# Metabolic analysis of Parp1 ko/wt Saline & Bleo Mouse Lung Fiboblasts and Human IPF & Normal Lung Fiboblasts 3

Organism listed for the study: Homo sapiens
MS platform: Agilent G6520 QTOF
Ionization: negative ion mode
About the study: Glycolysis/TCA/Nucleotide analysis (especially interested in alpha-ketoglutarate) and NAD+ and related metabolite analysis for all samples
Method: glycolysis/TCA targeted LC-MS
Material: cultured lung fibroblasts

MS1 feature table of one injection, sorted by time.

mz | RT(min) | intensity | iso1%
160.840 | 16.36 | 5.7e2 | -
305.017 | 16.36 | 5.4e2 | -
158.082 | 16.36 | 5.3e2 | -
187.097 | 16.37 | 5.7e2 | -
130.086 | 16.37 | 5.1e2 | -
435.082 | 16.39 | 5.4e2 | -
581.955 | 16.41 | 7.1e2 | -
208.071 | 16.41 | 7.1e2 | -
116.927 | 16.41 | 4.9e2 | -
257.817 | 16.42 | 6.9e2 | -
235.179 | 16.42 | 6.5e2 | -
223.018 | 16.42 | 5.7e2 | -
155.946 | 16.42 | 5.4e2 | -
241.218 | 16.49 | 1.0e3 | -
497.167 | 16.49 | 9.4e2 | -
253.218 | 16.49 | 6.4e2 | -
314.907 | 16.49 | 6.4e2 | -
345.089 | 16.49 | 5.7e2 | -
272.881 | 16.51 | 9.1e2 | -
129.090 | 16.51 | 6.4e2 | -
332.912 | 16.51 | 5.2e2 | -
501.266 | 16.51 | 4.9e2 | -
313.907 | 16.51 | 4.8e2 | -
284.269 | 16.52 | 9.0e2 | -
176.896 | 16.52 | 6.0e2 | -
444.240 | 16.52 | 5.0e2 | -
364.888 | 16.54 | 9.8e2 | -
310.899 | 16.54 | 8.7e2 | -
315.183 | 16.54 | 5.5e2 | -
503.272 | 16.54 | 5.4e2 | -
212.931 | 16.54 | 5.2e2 | -
299.004 | 16.55 | 8.7e2 | -
259.021 | 16.55 | 7.3e2 | -
214.911 | 16.55 | 4.9e2 | -
171.102 | 16.57 | 1.1e3 | -
223.022 | 16.57 | 6.8e2 | -
332.917 | 16.57 | 5.8e2 | -
388.967 | 16.57 | 5.6e2 | -
174.988 | 16.59 | 6.5e2 | -
257.924 | 16.59 | 6.3e2 | -
192.957 | 16.59 | 5.7e2 | -
515.285 | 16.59 | 5.0e2 | -
263.057 | 16.60 | 6.9e2 | -
135.894 | 16.60 | 6.2e2 | -
503.278 | 16.60 | 5.7e2 | -
162.838 | 16.62 | 5.2e2 | -
274.053 | 16.64 | 8.4e2 | -
433.294 | 16.64 | 5.4e2 | -
212.927 | 16.64 | 5.2e2 | -
274.048 | 16.65 | 7.0e2 | -
196.904 | 16.65 | 5.6e2 | -
234.920 | 16.67 | 9.8e2 | -
329.027 | 16.67 | 7.6e2 | -
329.032 | 16.69 | 6.9e2 | -
728.988 | 16.69 | 5.7e2 | -
489.281 | 16.70 | 7.1e2 | -
208.071 | 16.72 | 6.9e2 | -
366.884 | 16.72 | 6.5e2 | -
211.931 | 16.72 | 6.2e2 | -
129.092 | 16.72 | 4.8e2 | -
193.053 | 16.74 | 1.1e3 | -
176.044 | 16.74 | 1.0e3 | -
171.100 | 16.74 | 8.7e2 | -
287.910 | 16.74 | 8.6e2 | -
882.019 | 16.74 | 6.5e2 | -
1063.020 | 16.74 | 6.3e2 | -
199.168 | 16.74 | 5.7e2 | -
219.845 | 16.74 | 5.3e2 | -
248.066 | 16.75 | 9.8e2 | -
1007.995 | 16.75 | 6.3e2 | -
188.055 | 16.75 | 5.7e2 | -
470.248 | 16.77 | 7.6e2 | -
311.909 | 16.77 | 5.0e2 | -
157.085 | 16.79 | 5.0e2 | -
314.902 | 16.82 | 5.7e2 | -
909.057 | 16.82 | 5.1e2 | -
177.037 | 16.84 | 9.6e2 | -
856.981 | 16.84 | 9.2e2 | -
263.049 | 16.84 | 7.6e2 | -
503.274 | 16.84 | 6.0e2 | -
161.042 | 16.84 | 5.7e2 | -
515.287 | 16.84 | 5.0e2 | -
176.046 | 16.85 | 9.1e2 | -
233.924 | 16.85 | 8.8e2 | -
257.819 | 16.85 | 6.7e2 | -
470.257 | 16.85 | 6.5e2 | -
336.900 | 16.87 | 8.2e2 | -
255.820 | 16.87 | 8.0e2 | -
201.037 | 16.87 | 6.2e2 | -
417.070 | 16.87 | 6.2e2 | -
145.049 | 16.87 | 5.7e2 | -
271.085 | 16.90 | 5.2e2 | -
135.018 | 16.94 | 8.4e2 | -
173.078 | 16.94 | 7.2e2 | -
330.920 | 16.94 | 6.6e2 | -
155.945 | 16.94 | 5.9e2 | -
253.216 | 16.94 | 5.2e2 | -
581.956 | 16.95 | 8.3e2 | -
940.001 | 16.95 | 7.4e2 | -
728.999 | 16.95 | 6.8e2 | -
152.043 | 16.95 | 6.3e2 | -
73.030 | 16.95 | 6.2e2 | -
1046.009 | 16.95 | 4.8e2 | -
160.840 | 16.97 | 4.9e2 | -
235.991 | 16.99 | 9.9e2 | -
1034.986 | 16.99 | 6.3e2 | -
1176.236 | 17.00 | 1.0e3 | -
195.809 | 17.00 | 6.2e2 | -
115.076 | 17.04 | 1.0e3 | -
230.015 | 17.04 | 8.2e2 | -
306.078 | 17.04 | 6.5e2 | -
503.277 | 17.04 | 5.7e2 | -
227.200 | 17.05 | 9.5e2 | -
299.007 | 17.05 | 7.5e2 | -
272.885 | 17.07 | 6.1e2 | -
696.139 | 17.09 | 1.1e3 | 32
322.998 | 17.09 | 9.5e2 | -
208.070 | 17.09 | 7.1e2 | -
313.966 | 17.09 | 6.3e2 | -
1008.000 | 17.09 | 5.9e2 | -
709.942 | 17.09 | 5.2e2 | -
462.943 | 17.10 | 1.1e3 | -
267.040 | 17.10 | 8.9e2 | -
263.048 | 17.10 | 6.1e2 | -
269.244 | 17.10 | 5.0e2 | -
336.901 | 17.12 | 6.6e2 | -
489.040 | 17.13 | 1.0e3 | -
487.285 | 17.13 | 9.2e2 | -
414.971 | 17.13 | 5.4e2 | -
470.255 | 17.13 | 5.1e2 | -
489.287 | 17.13 | 4.9e2 | -
555.081 | 17.15 | 1.0e3 | -
235.181 | 17.15 | 7.9e2 | -
267.044 | 17.15 | 7.8e2 | -
549.055 | 17.15 | 7.7e2 | -
272.883 | 17.15 | 7.5e2 | -
712.137 | 17.15 | 7.3e2 | -
74.024 | 17.15 | 5.4e2 | -
635.351 | 17.15 | 5.0e2 | -
519.052 | 17.17 | 1.0e3 | -
310.987 | 17.17 | 9.8e2 | -
312.902 | 17.17 | 5.8e2 | -
253.220 | 17.17 | 4.9e2 | -
176.895 | 17.17 | 4.9e2 | -
367.009 | 17.18 | 9.3e2 | -
143.107 | 17.20 | 1.0e3 | -
1063.022 | 17.20 | 7.6e2 | -
978.974 | 17.22 | 6.9e2 | -
130.086 | 17.22 | 5.4e2 | -
1046.002 | 17.22 | 5.3e2 | -
330.905 | 17.25 | 9.3e2 | -
254.915 | 17.25 | 6.4e2 | -
312.906 | 17.25 | 5.5e2 | -
856.983 | 17.27 | 8.1e2 | -
270.941 | 17.28 | 9.9e2 | -
117.015 | 17.28 | 6.6e2 | -
528.051 | 17.30 | 7.8e2 | -
290.947 | 17.32 | 8.8e2 | -
455.095 | 17.32 | 5.7e2 | -
782.133 | 17.33 | 9.3e2 | 51
299.004 | 17.33 | 8.6e2 | -
529.059 | 17.33 | 8.1e2 | -
414.978 | 17.33 | 5.6e2 | -
187.095 | 17.33 | 5.1e2 | -
142.019 | 17.33 | 5.0e2 | -
664.342 | 17.35 | 9.1e2 | -
311.169 | 17.35 | 8.1e2 | -
787.148 | 17.35 | 7.6e2 | -
420.992 | 17.35 | 7.5e2 | -
192.958 | 17.35 | 6.9e2 | -
417.072 | 17.35 | 6.2e2 | -
728.992 | 17.37 | 6.1e2 | -
191.020 | 17.37 | 5.8e2 | -
173.079 | 17.37 | 5.0e2 | -
116.927 | 17.37 | 4.8e2 | -
174.985 | 17.38 | 7.0e2 | -
129.089 | 17.38 | 7.0e2 | -
263.050 | 17.40 | 6.2e2 | -
200.983 | 17.40 | 5.1e2 | -
336.899 | 17.42 | 9.2e2 | -
1007.990 | 17.42 | 7.5e2 | -
235.175 | 17.42 | 5.5e2 | -
227.204 | 17.43 | 7.3e2 | -
195.904 | 17.43 | 6.1e2 | -
134.046 | 17.43 | 6.1e2 | -
200.988 | 17.43 | 5.1e2 | -
223.022 | 17.47 | 5.9e2 | -
192.953 | 17.50 | 5.6e2 | -
336.895 | 17.52 | 1.1e3 | -
1034.999 | 17.52 | 5.8e2 | -
470.255 | 17.53 | 7.8e2 | -
229.014 | 17.53 | 6.5e2 | -
263.052 | 17.55 | 7.1e2 | -
292.893 | 17.58 | 7.0e2 | -
271.084 | 17.58 | 5.3e2 | -
1063.021 | 17.60 | 8.0e2 | -
292.887 | 17.60 | 7.6e2 | -
250.980 | 17.60 | 5.3e2 | -
208.070 | 17.62 | 8.0e2 | -
154.997 | 17.62 | 7.4e2 | -
209.064 | 17.63 | 6.2e2 | -
257.821 | 17.65 | 9.4e2 | -
112.936 | 17.65 | 9.1e2 | -
364.886 | 17.65 | 8.3e2 | -
180.856 | 17.65 | 8.3e2 | -
314.904 | 17.65 | 6.3e2 | -
856.975 | 17.65 | 6.2e2 | -
501.262 | 17.65 | 5.2e2 | -
254.837 | 17.65 | 4.9e2 | -
255.827 | 17.67 | 7.8e2 | -
274.051 | 17.67 | 6.5e2 | -
256.832 | 17.67 | 5.7e2 | -
252.840 | 17.67 | 4.9e2 | -
257.920 | 17.68 | 6.5e2 | -
269.247 | 17.70 | 5.1e2 | -
116.928 | 17.70 | 5.0e2 | -
503.273 | 17.71 | 5.7e2 | -
366.884 | 17.73 | 5.0e2 | -
1005.970 | 17.75 | 9.7e2 | -
305.022 | 17.75 | 7.0e2 | -
470.249 | 17.75 | 5.8e2 | -
1010.021 | 17.75 | 5.4e2 | -
197.808 | 17.76 | 7.0e2 | -
635.354 | 17.76 | 6.8e2 | -
197.805 | 17.78 | 8.2e2 | -
154.995 | 17.78 | 5.9e2 | -
332.914 | 17.80 | 7.6e2 | -
489.277 | 17.80 | 6.8e2 | -
192.958 | 17.81 | 6.4e2 | -
257.820 | 17.81 | 6.2e2 | -
155.946 | 17.81 | 6.1e2 | -
513.296 | 17.81 | 5.7e2 | -
219.843 | 17.81 | 5.4e2 | -
259.019 | 17.83 | 9.4e2 | -
143.106 | 17.83 | 9.1e2 | -
248.043 | 17.83 | 8.5e2 | -
211.931 | 17.83 | 5.5e2 | -
129.092 | 17.85 | 6.9e2 | -
693.964 | 17.85 | 6.6e2 | -
339.031 | 17.85 | 5.9e2 | -
364.887 | 17.86 | 8.1e2 | -
214.911 | 17.86 | 6.0e2 | -
978.977 | 17.86 | 5.5e2 | -
209.064 | 17.86 | 5.2e2 | -
195.032 | 17.88 | 8.5e2 | -
306.075 | 17.88 | 7.4e2 | -
281.245 | 17.88 | 7.1e2 | -
135.892 | 17.88 | 5.2e2 | -
219.848 | 17.90 | 5.0e2 | -
233.924 | 17.91 | 1.0e3 | -
265.040 | 17.91 | 8.6e2 | -
299.006 | 17.93 | 6.8e2 | -
156.944 | 17.93 | 5.9e2 | -
515.283 | 17.93 | 5.1e2 | -
211.061 | 17.93 | 4.9e2 | -
470.255 | 17.95 | 9.4e2 | -
325.014 | 17.95 | 7.8e2 | -
503.275 | 17.95 | 6.1e2 | -
311.906 | 17.95 | 5.3e2 | -
133.010 | 17.96 | 8.0e2 | -
728.994 | 17.96 | 5.4e2 | -
229.010 | 17.96 | 4.9e2 | -
856.982 | 17.98 | 8.7e2 | -
250.981 | 17.98 | 6.0e2 | -
709.940 | 17.98 | 5.7e2 | -
271.156 | 17.98 | 5.1e2 | -
292.889 | 18.00 | 8.7e2 | -
287.910 | 18.01 | 7.8e2 | -
197.806 | 18.01 | 7.4e2 | -
310.900 | 18.01 | 6.7e2 | -
417.071 | 18.01 | 6.3e2 | -
909.055 | 18.01 | 5.8e2 | -
311.168 | 18.01 | 5.7e2 | -
235.181 | 18.03 | 6.0e2 | -
366.890 | 18.05 | 5.9e2 | -
116.972 | 18.06 | 8.1e2 | -
174.987 | 18.06 | 7.6e2 | -
299.001 | 18.08 | 6.4e2 | -
248.046 | 18.10 | 7.3e2 | -
156.943 | 18.10 | 5.9e2 | -
978.969 | 18.10 | 5.4e2 | -
501.261 | 18.10 | 5.0e2 | -
255.822 | 18.11 | 9.1e2 | -
274.049 | 18.11 | 4.9e2 | -
176.044 | 18.13 | 1.0e3 | -
332.911 | 18.13 | 7.0e2 | -
155.864 | 18.16 | 4.9e2 | -
117.016 | 18.16 | 4.8e2 | -
132.900 | 18.18 | 8.1e2 | -
257.818 | 18.18 | 7.7e2 | -
257.924 | 18.18 | 7.7e2 | -
350.858 | 18.20 | 9.1e2 | -
192.956 | 18.20 | 6.7e2 | -
192.911 | 18.20 | 6.6e2 | -
219.844 | 18.20 | 5.2e2 | -
274.876 | 18.20 | 4.9e2 | -
233.926 | 18.21 | 9.8e2 | -
153.868 | 18.21 | 5.7e2 | -
601.320 | 18.21 | 5.0e2 | -
133.006 | 18.23 | 6.3e2 | -
162.836 | 18.23 | 5.6e2 | -
241.216 | 18.25 | 1.1e3 | -
274.880 | 18.25 | 6.0e2 | -
155.945 | 18.25 | 5.7e2 | -
305.023 | 18.26 | 6.6e2 | -
177.897 | 18.26 | 5.7e2 | -
444.240 | 18.26 | 5.5e2 | -
223.021 | 18.26 | 5.2e2 | -
209.931 | 18.28 | 1.0e3 | -
292.893 | 18.28 | 6.6e2 | -
195.810 | 18.28 | 6.5e2 | -
271.088 | 18.28 | 5.4e2 | -
364.885 | 18.29 | 6.5e2 | -
1005.968 | 18.31 | 1.0e3 | -
299.002 | 18.31 | 7.0e2 | -
257.926 | 18.34 | 6.3e2 | -
177.033 | 18.34 | 5.4e2 | -
488.280 | 18.34 | 5.3e2 | -
195.030 | 18.38 | 7.8e2 | -
281.246 | 18.38 | 7.2e2 | -
160.839 | 18.38 | 5.4e2 | -
332.916 | 18.39 | 5.5e2 | -
259.919 | 18.39 | 4.9e2 | -
233.924 | 18.41 | 1.1e3 | -
209.934 | 18.41 | 9.8e2 | -
143.105 | 18.41 | 9.5e2 | -
420.007 | 18.41 | 6.6e2 | -
253.216 | 18.41 | 5.6e2 | -
1008.000 | 18.43 | 8.3e2 | -
1080.010 | 18.43 | 7.4e2 | -
121.034 | 18.43 | 6.4e2 | -
693.970 | 18.43 | 5.8e2 | -
635.359 | 18.43 | 5.7e2 | -
978.980 | 18.43 | 5.3e2 | -
725.106 | 18.43 | 5.0e2 | -
384.029 | 18.44 | 4.9e2 | -
129.090 | 18.46 | 6.6e2 | -
274.883 | 18.46 | 5.0e2 | -
191.019 | 18.48 | 6.7e2 | -
195.035 | 18.48 | 6.5e2 | -
248.043 | 18.49 | 8.0e2 | -
263.051 | 18.49 | 6.2e2 | -
488.282 | 18.49 | 5.8e2 | -
176.983 | 18.51 | 6.6e2 | -
433.293 | 18.51 | 6.0e2 | -
784.144 | 18.51 | 5.1e2 | -
241.218 | 18.53 | 7.3e2 | -
223.019 | 18.56 | 6.4e2 | -
212.929 | 18.56 | 5.7e2 | -
130.087 | 18.56 | 5.6e2 | -
489.280 | 18.58 | 9.0e2 | -
989.015 | 18.58 | 5.1e2 | -
156.941 | 18.59 | 5.0e2 | -
274.052 | 18.59 | 4.8e2 | -
325.014 | 18.61 | 9.0e2 | -
214.912 | 18.63 | 4.8e2 | -
364.888 | 18.64 | 9.3e2 | -
269.248 | 18.64 | 5.8e2 | -
263.049 | 18.64 | 5.6e2 | -
366.884 | 18.64 | 5.2e2 | -
299.003 | 18.66 | 6.1e2 | -
661.361 | 18.66 | 5.3e2 | -
177.036 | 18.68 | 5.6e2 | -
259.918 | 18.68 | 5.1e2 | -
235.179 | 18.69 | 7.4e2 | -
155.945 | 18.71 | 8.0e2 | -
325.018 | 18.71 | 7.9e2 | -
281.246 | 18.73 | 6.0e2 | -
513.294 | 18.73 | 5.9e2 | -
208.069 | 18.74 | 9.4e2 | -
257.923 | 18.74 | 9.4e2 | -
287.911 | 18.74 | 7.9e2 | -
306.074 | 18.74 | 7.6e2 | -
195.033 | 18.74 | 7.5e2 | -
250.981 | 18.74 | 7.0e2 | -
292.891 | 18.76 | 9.0e2 | -
255.092 | 18.76 | 8.2e2 | -
310.900 | 18.76 | 7.7e2 | -
143.107 | 18.78 | 1.1e3 | -
856.977 | 18.78 | 8.1e2 | -
305.024 | 18.78 | 7.6e2 | -
311.908 | 18.78 | 5.4e2 | -
135.893 | 18.79 | 7.8e2 | -
259.920 | 18.79 | 7.3e2 | -
162.838 | 18.79 | 5.5e2 | -
314.906 | 18.81 | 9.8e2 | -
489.275 | 18.81 | 9.0e2 | -
635.355 | 18.81 | 6.8e2 | -
728.995 | 18.81 | 6.5e2 | -
488.281 | 18.81 | 5.8e2 | -
299.080 | 18.83 | 9.8e2 | -
345.085 | 18.83 | 6.6e2 | -
214.915 | 18.83 | 5.1e2 | -
211.930 | 18.84 | 6.0e2 | -
270.939 | 18.84 | 5.6e2 | -
336.900 | 18.86 | 9.4e2 | -
306.072 | 18.88 | 6.3e2 | -
332.913 | 18.88 | 6.3e2 | -
196.906 | 18.88 | 5.6e2 | -
133.011 | 18.88 | 5.3e2 | -
